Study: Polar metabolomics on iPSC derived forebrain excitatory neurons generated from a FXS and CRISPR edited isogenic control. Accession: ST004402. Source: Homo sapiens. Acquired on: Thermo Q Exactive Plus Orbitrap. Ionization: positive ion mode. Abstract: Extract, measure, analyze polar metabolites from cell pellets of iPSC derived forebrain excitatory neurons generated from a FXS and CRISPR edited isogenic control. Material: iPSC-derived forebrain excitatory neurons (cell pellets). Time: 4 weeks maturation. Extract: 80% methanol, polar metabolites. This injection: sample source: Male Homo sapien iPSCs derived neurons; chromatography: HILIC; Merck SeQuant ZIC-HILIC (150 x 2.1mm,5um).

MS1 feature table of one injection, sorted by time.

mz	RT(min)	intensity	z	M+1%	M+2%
105.070	11.80	2.4e4	-	-	-
187.108	11.80	2.4e4	-	-	-
132.056	11.80	2.3e4	-	-	-
188.107	11.80	1.9e4	-	-	-
440.824	11.82	1.6e4	-	-	-
183.975	11.85	5.4e4	-	-	-
376.848	11.85	4.5e4	-	-	-
120.056	11.85	2.5e4	-	-	-
260.011	11.85	2.4e4	-	-	-
480.830	11.87	3.9e4	-	-	-
140.021	11.87	2.6e4	-	-	-
107.049	11.87	2.2e4	-	-	-
156.042	11.89	4.6e4	-	-	-
401.898	11.89	2.7e4	-	-	-
192.102	11.89	2.1e4	-	-	-
382.865	11.92	9.3e4	-	-	-
118.092	11.92	2.9e4	-	-	-
275.175	11.92	2.2e4	-	-	-
290.269	11.92	1.9e4	-	-	-
85.051	11.94	2.1e4	-	-	-
106.052	11.94	2.0e4	-	-	-
186.149	11.94	1.9e4	-	-	-
196.169	11.94	1.8e4	-	-	-
221.186	11.97	5.3e4	-	-	-
150.091	11.97	3.0e4	-	-	-
118.075	11.97	2.8e4	-	-	-
104.111	11.97	2.8e4	-	-	-
211.200	11.97	2.6e4	-	-	-
228.170	11.97	2.1e4	-	-	-
340.267	11.97	2.0e4	-	-	-
160.116	11.97	2.0e4	-	-	-
240.170	11.97	1.9e4	-	-	-
276.188	11.97	1.7e4	-	-	-
205.086	11.99	3.4e4	-	-	-
236.995	11.99	2.9e4	-	-	-
235.080	11.99	2.4e4	-	-	-
74.118	11.99	1.9e4	-	-	-
118.091	12.02	7.1e4	-	-	-
221.017	12.02	3.1e4	-	-	-
200.201	12.02	2.2e4	-	-	-
238.144	12.02	2.1e4	-	-	-
199.108	12.02	1.9e4	-	-	-
158.922	12.02	1.7e4	-	-	-
405.009	12.04	6.3e4	-	-	-
598.068	12.04	2.9e4	-	-	-
603.023	12.04	2.8e4	-	-	-
240.108	12.04	2.6e4	-	-	-
171.157	12.04	2.4e4	-	-	-
106.052	12.04	2.4e4	-	-	-
172.146	12.04	2.3e4	-	-	-
166.098	12.04	2.1e4	-	-	-
170.129	12.04	2.0e4	-	-	-
119.049	12.04	1.9e4	-	-	-
100.112	12.06	3.8e5	-	-	-
128.144	12.06	2.7e4	-	-	-
114.092	12.09	4.3e5	-	-	-
137.984	12.09	3.4e4	-	-	-
185.128	12.09	2.1e4	-	-	-
179.118	12.09	2.0e4	-	-	-
177.127	12.11	1.9e4	-	-	-
184.133	12.14	2.4e4	-	-	-
148.087	12.14	2.2e4	-	-	-
113.060	12.14	2.1e4	-	-	-
140.070	12.16	3.5e4	-	-	-
168.102	12.16	2.5e4	-	-	-
252.159	12.16	1.9e4	-	-	-
164.070	12.16	1.7e4	-	-	-
223.119	12.16	1.5e4	-	-	-
70.066	12.18	2.3e5	1	9	-
297.916	12.18	9.4e4	-	-	-
322.873	12.18	4.7e4	-	-	-
523.998	12.18	3.3e4	-	-	-
326.280	12.18	2.6e4	-	-	-
265.139	12.18	2.2e4	-	-	-
106.052	12.18	1.8e4	-	-	-
194.113	12.18	1.7e4	-	-	-
96.081	12.21	2.4e5	-	-	-
227.102	12.21	2.7e4	-	-	-
373.322	12.21	2.6e4	-	-	-
175.144	12.21	2.5e4	-	-	-
286.238	12.21	2.4e4	-	-	-
143.048	12.21	2.2e4	-	-	-
398.264	12.21	2.2e4	-	-	-
129.139	12.21	1.9e4	-	-	-
151.035	12.23	3.0e4	-	-	-
134.081	12.23	3.0e4	-	-	-
382.853	12.23	2.5e4	-	-	-
208.145	12.23	2.0e4	-	-	-
198.906	12.26	3.6e4	-	-	-
235.180	12.26	1.8e4	-	-	-
142.951	12.26	1.5e4	-	-	-
281.939	12.28	5.8e4	-	-	-
241.179	12.28	2.4e4	-	-	-
118.083	12.31	7.5e4	-	-	-
222.112	12.31	3.9e4	-	-	-
277.967	12.31	3.4e4	-	-	-
188.107	12.31	2.2e4	-	-	-
162.076	12.31	2.2e4	-	-	-
150.128	12.31	2.0e4	-	-	-
118.069	12.31	1.9e4	-	-	-
146.980	12.33	3.2e5	-	-	-
284.889	12.33	3.9e4	-	-	-
96.958	12.33	2.9e4	-	-	-
261.121	12.33	2.6e4	-	-	-
200.201	12.33	2.3e4	-	-	-
173.128	12.33	1.9e4	-	-	-
235.080	12.33	1.6e4	-	-	-
155.081	12.35	3.3e4	-	-	-
149.082	12.35	2.8e4	-	-	-
322.965	12.35	2.2e4	-	-	-
168.077	12.35	2.1e4	-	-	-
100.112	12.38	3.9e5	-	-	-
285.200	12.38	2.7e4	-	-	-
131.082	12.38	2.4e4	-	-	-
106.052	12.38	2.1e4	-	-	-
114.092	12.40	4.2e5	-	-	-
146.980	12.40	3.8e5	-	-	-
156.102	12.40	3.6e4	-	-	-
325.160	12.40	3.3e4	-	-	-
167.013	12.40	2.7e4	-	-	-
181.097	12.40	2.6e4	-	-	-
134.081	12.40	2.3e4	-	-	-
197.009	12.40	2.2e4	-	-	-
205.004	12.43	4.5e4	-	-	-
153.066	12.43	3.3e4	-	-	-
222.920	12.43	2.7e4	-	-	-
398.830	12.43	2.7e4	-	-	-
198.124	12.43	2.3e4	-	-	-
105.070	12.43	2.0e4	-	-	-
157.028	12.45	4.6e4	-	-	-
256.890	12.45	3.1e4	-	-	-
159.100	12.45	2.6e4	-	-	-
340.884	12.45	2.5e4	-	-	-
96.064	12.45	2.4e4	-	-	-
152.057	12.45	2.0e4	-	-	-
118.083	12.47	6.8e4	-	-	-
199.015	12.47	2.9e4	-	-	-
97.085	12.47	1.8e4	-	-	-
136.950	12.47	1.6e4	-	-	-
174.112	12.50	2.0e4	-	-	-
146.980	12.52	4.7e5	-	-	-
84.081	12.52	4.4e5	-	-	-
176.924	12.52	3.1e4	-	-	-
234.149	12.52	2.4e4	-	-	-
228.123	12.52	2.3e4	-	-	-
171.157	12.52	2.1e4	-	-	-
104.037	12.52	2.0e4	-	-	-
100.112	12.55	3.8e5	-	-	-
95.061	12.55	3.7e5	-	-	-
118.075	12.55	3.2e4	-	-	-
140.070	12.55	2.8e4	-	-	-
74.103	12.55	2.5e4	-	-	-
241.180	12.55	2.4e4	-	-	-
328.223	12.55	1.6e4	-	-	-
70.066	12.57	2.5e5	-	-	-
120.091	12.57	5.3e4	-	-	-
212.165	12.57	2.6e4	-	-	-
164.107	12.57	2.5e4	-	-	-
138.068	12.60	8.6e4	-	-	-
289.053	12.60	4.0e4	-	-	-
289.041	12.60	3.1e4	-	-	-
160.116	12.60	2.3e4	-	-	-
286.237	12.60	2.2e4	-	-	-
137.107	12.60	2.0e4	-	-	-
189.123	12.62	3.2e4	-	-	-
340.267	12.62	2.9e4	-	-	-
171.138	12.62	2.8e4	-	-	-
184.170	12.62	2.6e4	-	-	-
106.052	12.62	2.6e4	-	-	-
326.280	12.62	2.2e4	-	-	-
212.106	12.64	6.7e4	-	-	-
267.059	12.64	4.3e4	-	-	-
118.092	12.64	3.0e4	-	-	-
112.112	12.64	2.5e4	-	-	-
212.109	12.64	2.4e4	-	-	-
381.013	12.64	2.0e4	-	-	-
160.076	12.67	2.3e5	-	-	-
358.200	12.67	1.1e5	-	-	-
254.150	12.67	4.7e4	-	-	-
388.022	12.67	4.2e4	-	-	-
127.123	12.67	4.0e4	-	-	-
212.081	12.67	3.7e4	-	-	-
283.036	12.67	2.6e4	-	-	-
212.086	12.69	5.9e4	-	-	-
212.055	12.69	5.3e4	-	-	-
458.000	12.69	5.2e4	-	-	-
687.109	12.69	4.9e4	-	-	-
265.139	12.69	4.3e4	-	-	-
215.094	12.69	4.2e4	-	-	-
240.050	12.69	4.2e4	-	-	-
137.058	12.69	4.0e4	-	-	-
486.000	12.69	3.5e4	-	-	-
442.023	12.69	3.3e4	-	-	-
198.079	12.69	3.0e4	-	-	-
235.080	12.69	3.0e4	-	-	-
398.265	12.69	2.6e4	-	-	-
120.056	12.69	2.3e4	-	-	-
118.098	12.69	2.0e4	-	-	-
304.066	12.72	4.5e5	1	11	-
129.102	12.72	2.2e5	-	-	-
191.103	12.72	1.9e5	-	-	-
276.071	12.72	1.8e5	-	-	-
137.065	12.72	1.7e5	-	-	-
286.055	12.72	1.4e5	-	-	-
555.146	12.72	1.2e5	1	19	-
250.051	12.72	1.1e5	-	-	-
169.095	12.72	1.1e5	-	-	-
665.129	12.72	9.3e4	-	-	-
360.032	12.72	9.2e4	-	-	-
464.018	12.72	8.8e4	-	-	-
258.061	12.72	7.3e4	-	-	-
118.082	12.72	6.6e4	-	-	-
468.182	12.72	4.0e4	-	-	-
177.102	12.72	3.7e4	-	-	-
385.072	12.72	3.6e4	-	-	-
251.160	12.72	3.3e4	-	-	-
365.105	12.72	3.2e4	-	-	-
226.086	12.72	3.2e4	-	-	-
148.110	12.72	2.7e4	-	-	-
479.982	12.72	2.5e4	-	-	-
198.124	12.72	2.5e4	-	-	-
197.129	12.72	2.5e4	-	-	-
170.129	12.72	2.3e4	-	-	-
173.128	12.72	2.2e4	-	-	-
113.060	12.72	2.1e4	-	-	-
138.068	12.74	1.5e5	-	-	-
137.075	12.74	1.5e5	-	-	-
194.045	12.74	6.7e4	-	-	-
153.066	12.74	2.9e4	-	-	-
161.079	12.74	2.9e4	-	-	-
81.070	12.74	2.6e4	-	-	-
247.178	12.74	1.9e4	-	-	-
366.040	12.76	2.2e5	-	-	-
209.128	12.76	3.6e4	-	-	-
401.050	12.76	2.9e4	-	-	-
188.107	12.76	2.5e4	-	-	-
129.139	12.76	2.5e4	-	-	-
180.138	12.76	2.0e4	-	-	-
94.066	12.79	1.1e5	-	-	-
232.169	12.79	2.7e4	-	-	-
365.036	12.79	2.2e4	-	-	-
177.127	12.79	2.1e4	-	-	-
212.084	12.81	7.4e4	-	-	-
779.699	12.81	3.6e4	-	-	-
97.085	12.81	2.5e4	-	-	-
387.030	12.81	2.3e4	-	-	-
191.077	12.84	7.6e4	-	-	-
118.082	12.84	6.8e4	-	-	-
779.608	12.84	4.8e4	-	-	-
188.130	12.84	4.1e4	-	-	-
241.180	12.84	2.8e4	-	-	-
166.097	12.84	2.2e4	-	-	-
95.061	12.86	3.9e5	-	-	-
137.067	12.86	1.3e5	-	-	-
139.075	12.86	6.1e4	-	-	-
138.076	12.86	3.7e4	-	-	-
121.076	12.86	3.7e4	-	-	-
118.069	12.86	3.0e4	-	-	-
93.057	12.86	2.7e4	-	-	-
137.082	12.86	2.6e4	-	-	-
160.133	12.86	2.3e4	-	-	-
285.180	12.86	2.3e4	-	-	-
116.127	12.86	1.9e4	-	-	-
240.170	12.89	2.4e4	-	-	-
168.077	12.89	1.9e4	-	-	-
138.068	12.91	1.2e5	-	-	-
222.112	12.91	4.2e4	-	-	-
140.070	12.91	3.9e4	-	-	-
124.938	12.91	3.2e4	-	-	-
139.018	12.93	4.5e5	-	-	-
118.082	12.93	6.1e4	-	-	-
714.891	12.96	6.0e4	-	-	-
354.036	12.96	4.7e4	-	-	-
194.137	12.96	3.5e4	-	-	-
129.139	12.96	2.6e4	-	-	-
100.112	12.98	4.1e5	-	-	-
714.641	12.98	6.1e4	-	-	-
221.017	12.98	3.2e4	-	-	-
105.070	12.98	3.0e4	-	-	-
117.139	12.98	2.9e4	-	-	-
154.098	12.98	2.7e4	-	-	-
105.074	12.98	2.7e4	-	-	-
87.100	12.98	2.5e4	-	-	-
228.196	12.98	2.3e4	-	-	-
143.048	13.01	2.0e4	-	-	-
458.848	13.03	3.0e4	-	-	-
177.102	13.03	2.6e4	-	-	-
186.112	13.03	2.5e4	-	-	-
200.201	13.03	2.3e4	-	-	-
261.121	13.03	1.9e4	-	-	-
262.907	13.05	1.6e5	-	-	-
74.090	13.05	4.0e4	-	-	-
265.112	13.05	2.7e4	-	-	-
118.074	13.05	2.0e4	-	-	-
180.904	13.05	1.8e4	-	-	-
95.061	13.08	4.2e5	-	-	-
118.099	13.08	3.0e4	-	-	-
242.907	13.08	2.5e4	-	-	-
137.059	13.08	2.3e4	-	-	-
135.077	13.08	2.0e4	-	-	-
104.037	13.10	2.3e4	-	-	-
326.280	13.10	2.0e4	-	-	-
376.848	13.13	3.9e4	-	-	-
357.933	13.13	3.1e4	-	-	-
380.858	13.13	3.0e4	-	-	-
156.981	13.13	2.9e4	-	-	-
237.954	13.13	2.6e4	-	-	-
197.129	13.13	2.1e4	-	-	-
100.112	13.15	4.0e5	-	-	-
86.097	13.15	3.5e5	-	-	-
118.091	13.15	6.8e4	-	-	-
118.074	13.15	2.4e4	-	-	-
170.129	13.15	1.8e4	-	-	-
175.127	13.18	1.4e5	-	-	-
286.237	13.18	3.0e4	-	-	-
70.066	13.20	2.9e5	-	-	-
96.081	13.20	2.6e5	-	-	-
317.060	13.20	5.9e4	-	-	-
149.082	13.20	2.4e4	-	-	-
278.202	13.20	2.3e4	-	-	-
176.116	13.22	3.4e5	-	-	-
110.072	13.22	2.5e5	-	-	-
386.206	13.22	1.7e5	1	15	-
189.123	13.22	3.2e4	-	-	-
167.107	13.22	2.9e4	-	-	-
159.100	13.22	2.5e4	-	-	-
714.475	13.22	2.3e4	-	-	-
276.188	13.22	2.2e4	-	-	-
183.168	13.22	2.1e4	-	-	-
119.093	13.22	2.0e4	-	-	-
164.070	13.22	1.9e4	-	-	-
158.092	13.25	2.5e5	-	-	-
219.109	13.25	1.5e5	-	-	-
219.083	13.25	7.0e4	-	-	-
118.082	13.25	6.6e4	-	-	-
208.170	13.25	3.0e4	-	-	-
85.051	13.25	2.5e4	-	-	-
256.890	13.25	2.5e4	-	-	-
197.101	13.27	2.9e5	1	8	-
157.108	13.27	5.2e4	-	-	-
295.078	13.27	3.5e4	-	-	-
175.094	13.27	2.9e4	-	-	-
143.048	13.27	2.8e4	-	-	-
96.056	13.27	1.9e4	-	-	-
194.113	13.27	1.8e4	-	-	-
123.056	13.30	4.8e5	-	-	-
130.098	13.30	2.6e5	-	-	-
175.125	13.30	9.8e4	-	-	-
175.143	13.30	5.1e4	-	-	-
175.097	13.30	5.0e4	-	-	-
74.103	13.30	4.6e4	-	-	-
179.090	13.30	3.2e4	-	-	-
83.050	13.30	2.6e4	-	-	-
229.235	13.30	2.2e4	-	-	-
122.060	13.30	2.1e4	-	-	-
175.044	13.30	2.1e4	-	-	-
160.116	13.30	2.0e4	-	-	-
146.165	13.32	2.7e4	-	-	-
240.170	13.32	2.6e4	-	-	-
160.133	13.32	2.5e4	-	-	-
118.074	13.32	1.8e4	-	-	-
70.066	13.34	2.9e5	-	-	-
188.107	13.34	2.8e4	-	-	-
242.999	13.34	2.4e4	-	-	-
133.105	13.34	2.4e4	-	-	-
203.184	13.34	2.4e4	-	-	-
175.113	13.37	1.1e5	-	-	-
179.154	13.37	5.2e4	-	-	-
354.866	13.37	3.4e4	-	-	-
177.119	13.37	2.7e4	-	-	-
131.082	13.37	2.6e4	-	-	-
153.091	13.37	2.4e4	-	-	-
116.127	13.37	2.2e4	-	-	-
203.107	13.37	2.0e4	-	-	-
140.069	13.37	1.8e4	-	-	-
114.092	13.39	4.3e5	-	-	-
86.097	13.39	3.1e5	1	7	-
112.112	13.39	3.1e4	-	-	-
200.201	13.39	2.9e4	-	-	-
373.911	13.39	2.7e4	-	-	-
107.049	13.39	2.5e4	-	-	-
197.129	13.39	2.5e4	-	-	-
373.321	13.39	2.5e4	-	-	-
185.128	13.42	2.9e4	-	-	-
192.102	13.42	2.3e4	-	-	-
238.144	13.44	2.7e4	-	-	-
105.074	13.44	1.7e4	-	-	-
70.066	13.47	2.7e5	-	-	-
118.082	13.47	7.3e4	-	-	-
103.956	13.47	5.6e4	-	-	-
235.913	13.47	4.9e4	-	-	-
118.069	13.47	2.6e4	-	-	-
140.070	13.47	2.4e4	-	-	-
326.280	13.47	2.0e4	-	-	-
303.921	13.49	5.5e4	-	-	-
252.144	13.49	3.1e4	-	-	-
198.087	13.49	2.7e4	-	-	-
232.169	13.49	2.7e4	-	-	-
137.082	13.49	2.6e4	-	-	-
113.060	13.49	2.6e4	-	-	-
